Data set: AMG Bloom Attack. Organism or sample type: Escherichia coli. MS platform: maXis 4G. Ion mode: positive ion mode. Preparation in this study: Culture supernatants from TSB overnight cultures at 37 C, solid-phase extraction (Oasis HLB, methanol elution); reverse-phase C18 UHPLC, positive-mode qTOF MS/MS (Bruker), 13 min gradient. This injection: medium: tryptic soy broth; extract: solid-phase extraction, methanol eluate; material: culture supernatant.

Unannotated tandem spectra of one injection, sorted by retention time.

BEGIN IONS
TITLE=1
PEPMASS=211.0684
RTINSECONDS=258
86.0650 124
87.0666 14
98.0231 79
98.9413 11
101.8796 16
113.0663 13
114.0478 28
121.0188 12
122.0539 13
126.0594 12
127.0419 14
138.0750 37
139.0861 22
149.8812 12
154.0185 22
155.0997 18
156.0304 12
181.0718 15
183.0798 78
184.0872 16
185.1057 20
211.0687 999
END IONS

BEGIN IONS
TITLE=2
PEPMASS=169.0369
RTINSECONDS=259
84.9283 115
85.9313 65
98.0356 104
99.0171 90
110.9533 50
113.0658 72
121.0291 75
125.0403 119
126.0434 75
138.0269 86
140.0766 133
141.0492 226
143.0738 104
151.0457 65
152.0066 111
153.0346 158
169.0355 999
END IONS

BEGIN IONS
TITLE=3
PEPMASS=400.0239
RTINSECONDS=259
142.9752 42
177.9835 38
214.0873 37
243.0130 55
245.0214 47
256.0144 55
257.0051 103
258.0142 91
270.0084 119
281.9935 72
283.0112 100
283.9815 50
284.0167 279
284.9828 73
285.0132 61
295.0118 70
295.7850 37
296.0110 51
300.1044 39
315.0340 43
354.0392 152
400.0243 999
END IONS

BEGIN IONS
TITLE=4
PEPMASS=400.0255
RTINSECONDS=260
130.9534 27
233.0247 32
239.9803 25
241.0124 38
241.9922 25
254.9987 33
256.0175 26
256.9946 56
265.0877 29
269.0038 67
270.0045 120
271.0096 47
283.9792 49
284.0154 85
284.9859 38
285.9889 36
286.0136 27
306.9576 26
312.0020 50
354.0327 141
355.0414 46
400.0239 999
END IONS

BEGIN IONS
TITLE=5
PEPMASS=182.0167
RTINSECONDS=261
80.9199 69
83.0524 108
109.0639 69
111.0480 115
116.0542 97
121.9754 69
122.0428 87
123.0428 72
137.9847 119
138.0177 155
138.0809 83
140.0236 130
146.9255 79
153.0849 368
154.0759 58
155.0571 151
159.9954 126
164.0208 101
165.0528 144
166.0502 72
168.0112 112
182.0179 999
END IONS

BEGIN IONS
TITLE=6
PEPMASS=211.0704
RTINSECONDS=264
86.0654 158
86.1043 17
87.0709 9
96.0451 13
98.0234 58
109.9572 8
110.0373 9
114.0543 33
136.0356 9
138.0781 61
153.0100 8
154.0186 54
165.9225 14
166.0677 10
167.0646 10
170.0198 10
183.0845 37
184.0868 13
189.0170 9
194.0453 10
209.0545 9
211.0701 999
END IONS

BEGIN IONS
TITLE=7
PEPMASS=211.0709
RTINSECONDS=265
86.0660 122
98.0224 17
111.9893 5
114.0504 25
138.0770 18
140.0969 5
153.8328 8
154.0236 25
155.1017 9
166.9551 6
167.0965 9
183.0864 38
184.0829 11
185.1025 17
194.0513 12
207.9333 6
211.0703 999
END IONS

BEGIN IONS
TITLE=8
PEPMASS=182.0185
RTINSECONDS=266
88.9331 82
91.0279 54
96.0472 75
123.0490 129
125.9217 95
127.0752 106
135.0254 59
149.0216 88
150.9503 57
152.0408 59
153.0474 64
153.0861 386
155.0470 108
155.0630 157
157.8769 82
159.9073 111
164.0228 77
165.0441 57
165.8594 57
165.9465 59
171.9125 67
182.0190 999
END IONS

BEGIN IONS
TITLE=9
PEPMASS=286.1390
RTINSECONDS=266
85.0699 110
86.0657 608
87.0688 47
95.0509 113
132.0554 999
134.0603 52
155.0890 103
240.1535 122
241.1494 48
244.0513 69
END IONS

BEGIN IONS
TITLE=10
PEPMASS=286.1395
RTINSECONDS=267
81.0411 44
86.0659 918
95.0515 48
110.0354 35
132.0563 999
133.0573 78
137.0870 35
155.0859 101
240.1471 47
245.0383 32
286.1401 77
END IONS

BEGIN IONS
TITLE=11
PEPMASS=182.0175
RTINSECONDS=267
110.0348 138
112.9200 97
113.9941 97
121.0332 97
125.0270 152
135.0335 299
138.0206 83
138.0450 110
141.9051 124
147.9152 87
152.0424 64
155.0571 87
157.0247 101
159.9110 124
163.0553 55
164.0122 138
168.9987 161
182.0191 999
END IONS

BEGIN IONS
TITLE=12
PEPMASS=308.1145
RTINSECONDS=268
81.0391 62
93.0347 96
97.0020 72
126.0169 79
131.0374 65
144.0274 103
144.9929 55
146.0134 124
154.0719 65
175.9547 134
184.9713 76
193.9941 90
211.0820 96
238.0303 90
244.9201 72
247.0794 76
249.0916 83
267.0893 86
275.0509 93
297.2773 90
302.9790 76
308.1147 999
END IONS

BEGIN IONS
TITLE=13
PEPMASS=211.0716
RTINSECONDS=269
86.0650 138
87.0690 12
97.0340 19
98.0263 56
110.0291 11
114.0229 15
114.0512 12
123.0541 15
138.0775 77
154.0207 54
155.0265 25
155.1011 12
156.1100 18
156.9642 12
165.0060 14
168.0819 22
178.1541 15
183.0873 47
185.0103 11
189.9325 12
209.0537 18
211.0709 999
END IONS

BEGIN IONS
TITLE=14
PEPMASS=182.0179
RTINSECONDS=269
83.0191 72
85.0470 69
96.0418 79
110.0269 96
114.0506 93
121.0409 69
122.9604 100
126.9616 110
127.0810 121
138.0177 55
138.0438 62
140.0220 193
141.9036 62
147.0372 103
153.0381 83
153.0847 131
155.0664 62
160.0009 117
163.0066 62
164.0174 162
164.0721 65
182.0198 999
END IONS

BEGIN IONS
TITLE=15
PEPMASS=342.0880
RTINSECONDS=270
86.0684 78
110.0348 76
138.0953 86
161.0751 81
167.0063 105
169.0296 70
183.0548 76
191.9450 76
197.0528 103
213.9026 67
214.0465 86
229.0774 116
245.0291 62
247.0457 59
252.1731 70
276.9651 62
296.0352 59
318.0216 59
320.9766 76
330.0709 81
334.0270 81
342.0876 999
END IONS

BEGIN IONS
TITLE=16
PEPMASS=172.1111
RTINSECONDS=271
83.0537 53
85.0718 90
95.0261 56
100.0385 86
128.9074 66
143.0683 76
148.9669 100
149.9623 63
154.9148 73
165.0861 103
169.0257 56
172.1107 999
END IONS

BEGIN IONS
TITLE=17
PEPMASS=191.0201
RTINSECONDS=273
121.9254 29
123.9187 27
130.9551 27
152.0133 30
165.0141 174
186.9930 44
189.0054 307
191.0196 999
END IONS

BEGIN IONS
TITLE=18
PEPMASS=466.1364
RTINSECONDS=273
83.0220 96
86.0608 161
110.0326 103
156.8317 89
173.9522 86
187.0043 111
198.0457 103
228.9472 103
234.8056 78
237.1285 78
243.0099 86
245.9106 150
274.8425 93
277.0688 93
288.9720 146
289.0087 221
308.9547 89
325.1649 999
326.1651 289
353.0645 125
353.9771 136
443.1342 96
END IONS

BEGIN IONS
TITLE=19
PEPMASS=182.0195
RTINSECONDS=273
74.9275 77
86.0711 170
96.0500 77
110.0113 144
118.9033 103
123.0521 100
123.0690 155
135.0467 103
136.0455 107
138.0130 162
139.0441 77
141.0312 77
142.9174 85
150.9829 129
153.0858 347
155.0717 144
158.9536 100
159.9154 81
165.0493 155
166.0312 88
168.9967 114
182.0186 999
END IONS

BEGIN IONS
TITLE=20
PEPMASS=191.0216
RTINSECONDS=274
85.0581 101
120.9844 60
121.9254 90
133.9173 96
148.0002 82
148.0499 52
161.1955 90
162.9971 120
163.0616 57
165.0191 153
167.9914 82
189.0068 337
191.0228 999
END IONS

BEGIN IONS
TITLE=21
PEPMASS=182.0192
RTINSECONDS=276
98.9492 80
115.0045 80
137.0482 84
138.0200 90
139.0411 71
140.9020 68
143.9508 102
153.0404 90
153.0915 155
155.0640 260
156.0750 77
160.0014 90
163.0291 71
164.0162 285
165.0187 118
166.0351 99
166.9955 71
169.0029 96
170.9872 167
177.9152 77
178.0049 142
182.0216 999
END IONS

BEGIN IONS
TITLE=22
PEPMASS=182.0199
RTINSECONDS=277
85.0474 142
116.0269 44
122.0446 63
123.0505 41
127.0780 126
133.0312 92
134.0157 51
137.0859 85
138.0179 51
150.9024 57
153.0526 60
153.0857 120
155.0674 313
156.0184 95
160.9723 92
164.0162 294
164.0767 63
165.0468 66
166.0640 44
173.0712 114
182.0211 999
END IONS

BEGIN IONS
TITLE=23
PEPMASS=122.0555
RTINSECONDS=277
79.0280 343
87.9919 96
88.9773 93
95.0147 69
104.9990 130
105.0351 999
106.0300 79
END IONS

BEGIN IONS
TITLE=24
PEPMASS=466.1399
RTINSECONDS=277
95.0525 72
118.0580 31
123.9712 47
154.9588 93
181.0357 32
215.9911 83
251.1615 56
260.8607 41
294.1828 183
295.1871 43
325.1660 999
326.1673 200
327.1690 69
384.0498 34
405.0954 57
448.1403 50
END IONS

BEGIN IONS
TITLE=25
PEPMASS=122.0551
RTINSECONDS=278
79.0277 236
104.9888 94
105.0339 999
106.0358 151
END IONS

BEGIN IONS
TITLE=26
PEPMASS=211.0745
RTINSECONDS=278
86.0679 144
87.0696 16
97.0443 25
98.0249 28
114.0527 35
122.0417 19
124.0588 13
128.0277 12
135.0462 14
135.9919 15
138.0790 52
140.0972 33
154.0160 21
155.1002 13
165.0776 17
166.9300 15
167.0705 11
183.0897 76
194.0526 13
195.0365 13
205.0776 17
211.0736 999
END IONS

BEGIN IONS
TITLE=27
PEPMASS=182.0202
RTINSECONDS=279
86.0701 131
88.0250 87
113.9551 75
121.0640 112
125.0251 78
131.0025 87
135.0227 81
135.0456 106
135.8941 97
136.0466 72
138.0697 103
140.9071 172
147.0072 81
147.0380 72
151.0042 106
153.0830 231
155.0656 212
163.0968 72
165.0452 165
169.0013 84
179.0163 97
182.0186 999
END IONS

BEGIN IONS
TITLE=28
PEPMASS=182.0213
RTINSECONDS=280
82.0464 111
83.0179 81
86.0666 96
98.9556 88
101.9146 111
123.0519 169
130.9346 119
138.0335 154
139.0418 85
141.9575 100
153.0901 315
155.0670 388
159.9173 92
163.0931 104
164.0163 196
164.0455 181
165.0496 184
170.0297 158
170.9560 115
177.9106 135
179.9998 111
182.0197 999
END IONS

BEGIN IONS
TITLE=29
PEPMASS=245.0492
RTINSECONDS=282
86.0651 100
99.0104 75
120.0380 181
121.0360 120
126.9630 120
128.9635 90
140.9491 151
141.0903 85
148.0347 191
148.9413 85
154.0196 110
155.0258 161
165.0497 110
165.0856 115
202.0650 120
202.9821 141
211.0671 115
217.0595 80
228.2009 80
234.0352 55
243.0370 176
245.0476 999
END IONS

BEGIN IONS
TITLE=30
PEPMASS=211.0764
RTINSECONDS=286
84.9328 11
86.0676 113
98.0253 55
99.0322 15
104.9983 11
110.0373 11
114.0514 19
126.0343 11
130.9613 20
137.0593 12
138.0858 17
141.0581 12
143.9510 12
153.0144 16
154.0220 52
155.0277 11
155.1030 27
166.0738 19
175.0564 10
183.0898 54
185.1059 26
211.0764 999
END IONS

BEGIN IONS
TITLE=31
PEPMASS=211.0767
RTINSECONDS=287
84.9347 12
86.0676 190
87.0726 14
98.0276 89
114.0534 21
126.9474 15
130.9603 16
138.0829 46
152.0220 18
154.0223 53
154.9980 13
155.0847 14
155.1053 33
155.1231 16
183.0916 100
184.0873 18
185.0927 12
186.1108 13
187.9612 14
189.9137 11
192.0999 11
211.0767 999
END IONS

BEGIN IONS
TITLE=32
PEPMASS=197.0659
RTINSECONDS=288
98.0271 17
100.0443 10
101.9043 8
113.0384 8
114.0124 9
115.9305 12
124.0675 22
125.0302 9
129.0524 12
132.9563 9
133.9258 9
137.0067 10
154.0250 67
154.9275 9
156.0316 12
158.9013 10
162.0055 8
169.0803 101
173.0256 10
180.0458 18
182.0628 11
197.0648 999
END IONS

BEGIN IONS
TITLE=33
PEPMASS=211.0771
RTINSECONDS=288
81.0045 9
86.0695 179
98.0268 83
99.9543 10
110.0312 10
114.0616 9
115.0583 9
122.0433 9
124.0798 11
138.0834 53
153.0172 10
154.0235 44
155.0237 9
155.1011 21
156.9239 9
167.1019 12
171.0664 11
177.9819 13
183.0908 36
184.0038 11
184.0958 15
211.0771 999
END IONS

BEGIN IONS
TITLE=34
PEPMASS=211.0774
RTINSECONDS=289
86.0457 14
86.0674 135
87.0733 19
97.0269 8
97.9590 13
98.0267 68
99.0300 6
114.0546 10
125.0286 6
126.0353 10
137.0243 9
138.0805 10
139.0900 10
153.0227 9
154.0282 62
155.1129 15
183.0916 32
195.0121 19
195.0349 13
209.0622 8
211.0779 999
END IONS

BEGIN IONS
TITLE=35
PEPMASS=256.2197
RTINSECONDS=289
85.0737 156
112.0779 42
136.0081 34
148.9608 35
162.9142 33
166.9769 28
177.0549 62
197.0633 96
198.0702 32
205.1121 20
208.9615 23
217.0248 23
219.1342 27
220.9971 27
229.0309 23
230.1713 20
243.0332 29
253.9556 27
256.2178 999
END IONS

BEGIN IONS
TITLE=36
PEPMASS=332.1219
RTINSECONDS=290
95.0542 60
104.0194 455
109.0679 32
132.0609 63
132.9906 165
150.0110 999
151.0133 76
152.0049 101
166.9740 33
183.0988 31
208.9935 34
219.1094 49
261.0029 33
264.9382 33
284.1333 122
285.1305 38
288.9804 32
END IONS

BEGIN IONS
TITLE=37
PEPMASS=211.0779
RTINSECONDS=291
86.0683 173
94.0231 8
98.0287 50
98.0661 10
114.0533 17
127.0471 7
138.0932 8
140.1001 11
141.0640 11
150.9856 8
152.0214 8
153.9943 11
154.0254 41
155.1110 10
155.9240 8
170.0239 10
183.0912 67
187.0153 8
194.0017 8
194.0526 14
205.9695 8
211.0781 999
END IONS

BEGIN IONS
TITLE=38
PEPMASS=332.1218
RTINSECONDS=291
86.0677 72
87.0012 82
91.0260 64
92.0314 64
104.0195 672
114.0558 64
116.0298 77
120.0455 67
132.9908 203
147.0354 108
150.0132 999
151.0101 139
152.0081 183
165.1136 62
166.0344 103
199.0126 64
227.0278 77
228.0205 80
284.1296 224
303.0332 160
308.9695 62
324.1010 75
END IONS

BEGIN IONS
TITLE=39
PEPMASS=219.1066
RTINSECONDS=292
83.9930 39
110.0371 86
115.9633 78
135.0389 63
145.0549 48
147.0370 69
154.8942 83
160.9387 66
162.0460 63
171.0203 57
174.0496 51
177.0684 66
198.0707 92
203.0784 119
214.9485 81
219.1042 999
END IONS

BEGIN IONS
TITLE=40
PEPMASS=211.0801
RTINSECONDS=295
86.0678 113
98.0300 110
111.0824 15
114.0565 79
115.0613 13
127.0470 15
133.0233 14
133.9675 14
138.0826 50
154.0273 34
156.0285 12
165.0840 13
166.9665 11
172.0575 13
176.9103 11
183.0936 71
184.0982 15
186.9272 15
187.0164 21
197.8717 16
208.8401 12
211.0798 999
END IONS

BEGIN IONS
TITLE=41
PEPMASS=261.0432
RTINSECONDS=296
81.0247 83
86.0760 134
98.0295 83
107.0119 106
110.0457 90
118.0324 102
133.0469 75
136.0374 75
136.9408 79
166.9723 130
192.8519 71
197.0711 71
219.0492 71
229.0272 90
237.0520 142
241.0430 118
245.0033 87
246.1351 165
250.0377 145
252.2458 122
259.0752 87
261.0461 999
END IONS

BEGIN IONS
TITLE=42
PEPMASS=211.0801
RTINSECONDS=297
86.0690 116
87.0650 19
87.0760 18
88.9276 14
98.0299 54
99.0325 14
109.0672 13
114.0580 31
114.9714 11
130.9745 14
138.0843 54
139.0400 16
143.9542 15
153.0549 16
154.0252 41
155.0344 13
155.1034 25
156.1102 14
163.9380 14
167.1050 18
183.0981 72
211.0806 999
END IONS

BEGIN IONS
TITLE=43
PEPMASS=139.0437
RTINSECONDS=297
82.0398 59
108.0462 47
109.0427 52
115.0205 46
121.0399 337
122.0393 56
139.0439 999
END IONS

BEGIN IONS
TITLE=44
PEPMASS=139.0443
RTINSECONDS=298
96.0405 89
109.0394 104
121.0399 259
123.0459 35
124.0252 39
139.0434 999
END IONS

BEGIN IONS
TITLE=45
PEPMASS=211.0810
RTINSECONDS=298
86.0699 100
87.0749 29
94.0333 12
98.0288 35
98.0551 11
113.0403 10
114.0557 58
115.0642 18
125.0329 9
127.0503 10
138.0815 13
139.0883 10
140.0998 11
154.0271 58
155.1058 19
156.0277 11
166.0686 10
166.9697 9
183.0931 60
194.0647 12
204.9760 12
211.0803 999
END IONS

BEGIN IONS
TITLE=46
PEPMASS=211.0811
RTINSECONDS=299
84.0575 15
86.0262 14
86.0690 165
101.9416 15
114.0572 56
117.0020 15
120.9940 11
122.0500 12
124.9728 14
125.0358 9
134.0093 13
138.0877 33
140.1027 18
154.0258 75
155.1063 22
166.0728 28
167.1048 20
172.9633 10
183.0793 25
183.1012 22
209.0638 24
211.0815 999
END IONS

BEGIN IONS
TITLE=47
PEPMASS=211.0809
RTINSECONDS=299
86.0706 117
87.0710 14
97.0359 18
98.0297 72
110.0236 24
110.9423 16
111.0360 13
114.0577 51
115.0578 12
126.9924 22
129.0563 12
138.0880 44
146.9461 12
150.0154 14
153.0232 27
154.0266 101
155.1121 13
167.0667 16
183.0924 50
184.0917 13
204.9901 14
211.0805 999
END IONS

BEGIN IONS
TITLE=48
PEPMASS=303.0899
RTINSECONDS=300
107.0435 106
116.9622 185
133.0217 125
133.0424 102
134.9906 143
136.9653 361
152.9567 379
153.9598 148
160.9876 227
170.9631 453
176.9704 134
203.0818 102
212.1488 116
221.0364 347
239.0215 111
251.9162 134
256.1083 130
259.0593 120
263.0326 143
270.0730 106
298.8817 120
303.0900 999
END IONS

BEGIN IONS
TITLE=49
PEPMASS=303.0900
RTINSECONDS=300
136.9696 176
137.9602 124
152.9615 183
156.9492 110
156.9766 99
170.9620 402
171.9617 117
181.0432 106
184.9248 106
197.0818 102
211.0922 230
220.9999 95
221.0437 99
226.7492 135
237.0197 172
238.0276 110
250.7563 102
261.0538 117
265.0545 106
285.0915 128
299.1041 102
303.0910 999
END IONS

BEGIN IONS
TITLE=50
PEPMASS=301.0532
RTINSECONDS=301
84.9315 51
90.9464 91
100.9602 56
120.0452 58
130.9597 56
137.0268 58
156.0995 68
162.9543 61
163.1034 94
185.0141 78
205.9640 48
215.0496 66
234.8331 81
238.9746 71
245.0082 116
254.9464 56
258.1959 53
268.9301 48
285.0853 56
293.9679 51
299.2585 71
301.0531 999
END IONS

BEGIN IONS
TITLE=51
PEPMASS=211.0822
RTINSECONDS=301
84.9316 18
86.0708 142
97.0320 11
98.0321 162
110.0262 11
114.0570 60
127.0470 10
138.0567 13
138.0851 30
138.1061 12
152.0273 13
153.0228 13
154.0292 51
155.0249 9
155.1075 17
166.0756 42
171.0645 11
183.0109 12
183.0947 128
187.0110 24
189.0228 15
211.0820 999
END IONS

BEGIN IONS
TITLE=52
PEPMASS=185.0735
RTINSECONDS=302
83.0624 173
84.9350 138
86.0705 471
110.0271 82
112.0786 121
114.0631 147
115.9627 99
116.9400 108
121.0629 91
121.0814 87
125.0311 99
139.0972 91
140.9552 108
144.0432 95
151.9599 138
152.0213 112
153.9784 87
157.0868 95
163.9150 99
170.0254 99
175.0361 69
185.0751 999
END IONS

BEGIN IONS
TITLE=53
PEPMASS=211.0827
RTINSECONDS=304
86.0706 172
87.0766 18
98.0308 62
99.0606 19
110.0408 19
114.0643 19
127.0526 15
136.0562 11
138.0414 12
138.0867 29
140.1030 38
154.0277 50
155.0320 14
155.1143 16
165.0614 14
167.9797 13
177.9647 16
183.0964 95
192.0536 14
194.0608 15
204.9309 15
211.0829 999
END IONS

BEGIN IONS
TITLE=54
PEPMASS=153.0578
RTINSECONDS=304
84.9338 39
93.0062 53
94.0377 67
119.0239 53
123.0555 250
124.0595 97
126.9967 79
130.0101 81
135.0519 327
139.9924 72
153.0579 999
END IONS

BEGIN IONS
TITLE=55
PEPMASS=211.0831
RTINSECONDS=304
86.0128 11
86.0702 186
97.0380 11
98.0306 120
110.0301 11
114.0593 91
124.0640 11
138.0891 26
139.0118 15
139.0921 15
147.0569 11
152.0854 12
154.0291 32
155.0936 15
155.1140 34
164.1013 11
166.0732 26
183.0963 112
189.9543 13
194.0600 17
209.0677 24
211.0832 999
END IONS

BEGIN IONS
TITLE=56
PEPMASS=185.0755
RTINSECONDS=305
81.0123 242
84.9364 294
86.0720 852
97.9385 221
110.0456 337
111.0857 221
114.0564 263
121.0341 284
127.0180 252
131.0152 284
143.0146 305
143.9171 305
143.9519 221
148.9203 368
156.0712 379
157.0831 210
175.0299 263
179.9302 242
179.9653 431
181.9264 347
182.0251 400
185.0777 999
END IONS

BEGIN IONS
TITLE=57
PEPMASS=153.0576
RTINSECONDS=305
80.0216 75
107.0046 88
108.0291 82
110.0295 256
111.0275 102
122.0494 75
123.0368 151
123.0520 138
134.0192 102
135.0534 269
146.9662 62
153.0576 999
END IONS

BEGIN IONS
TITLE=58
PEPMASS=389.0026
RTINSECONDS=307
149.0008 57
167.0084 188
195.0213 61
198.9312 64
206.9737 230
208.9575 152
213.9384 71
222.9979 393
224.0010 218
224.9793 999
225.9761 155
226.9594 86
226.9791 84
228.9536 77
276.0255 61
282.9475 68
289.0268 71
296.9990 109
298.9760 270
299.9756 71
339.0779 97
354.9664 79
END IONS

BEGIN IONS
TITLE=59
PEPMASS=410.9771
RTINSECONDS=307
141.8576 87
142.1143 83
144.0385 83
165.0133 70
209.9053 133
210.9513 83
252.8701 91
255.0506 116
270.9667 145
274.9767 79
288.8746 87
291.0196 108
292.2972 124
300.9896 95
336.9763 95
364.7911 83
374.9634 79
381.4090 141
387.0034 87
388.9854 83
407.0389 100
410.9749 999
END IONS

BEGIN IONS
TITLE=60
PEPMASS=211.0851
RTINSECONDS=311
86.0718 238
98.0296 173
114.0575 85
117.9776 29
126.0903 22
130.9621 23
138.0205 13
138.0850 87
140.1092 20
143.9573 20
152.0580 14
154.0307 73
155.0986 24
156.1118 15
166.0746 22
166.9721 15
167.1103 19
183.1006 67
192.0503 29
194.0750 29
209.0663 15
211.0850 999
END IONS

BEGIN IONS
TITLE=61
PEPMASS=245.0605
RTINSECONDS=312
86.0792 55
98.0297 177
111.0437 103
120.0531 141
124.0488 64
142.9935 80
154.0331 132
161.0616 61
162.9483 74
163.0762 51
181.0357 87
184.0618 77
205.0292 90
217.0794 58
220.9829 67
234.0490 84
238.8456 61
245.0600 999
END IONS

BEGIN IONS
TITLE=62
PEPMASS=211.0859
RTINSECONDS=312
86.0727 102
98.0315 82
109.0440 13
114.0567 38
121.0410 21
126.0381 14
127.9502 12
138.0660 14
138.0891 24
150.0515 12
152.9783 17
153.0186 25
153.9774 12
154.0054 13
154.0320 55
155.1089 18
167.1063 17
169.0340 13
183.0980 149
184.0980 29
194.0603 41
211.0851 999
END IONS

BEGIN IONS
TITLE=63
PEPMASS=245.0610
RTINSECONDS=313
83.0478 91
98.0332 125
120.0507 265
131.0163 82
154.0340 171
156.9235 88
182.9624 97
183.0002 76
183.0664 85
184.9723 73
189.0738 70
190.9578 125
197.0751 73
198.1017 88
202.0770 67
206.9292 91
212.0813 73
217.0769 85
218.0844 73
221.0899 79
222.9541 70
245.0615 999
END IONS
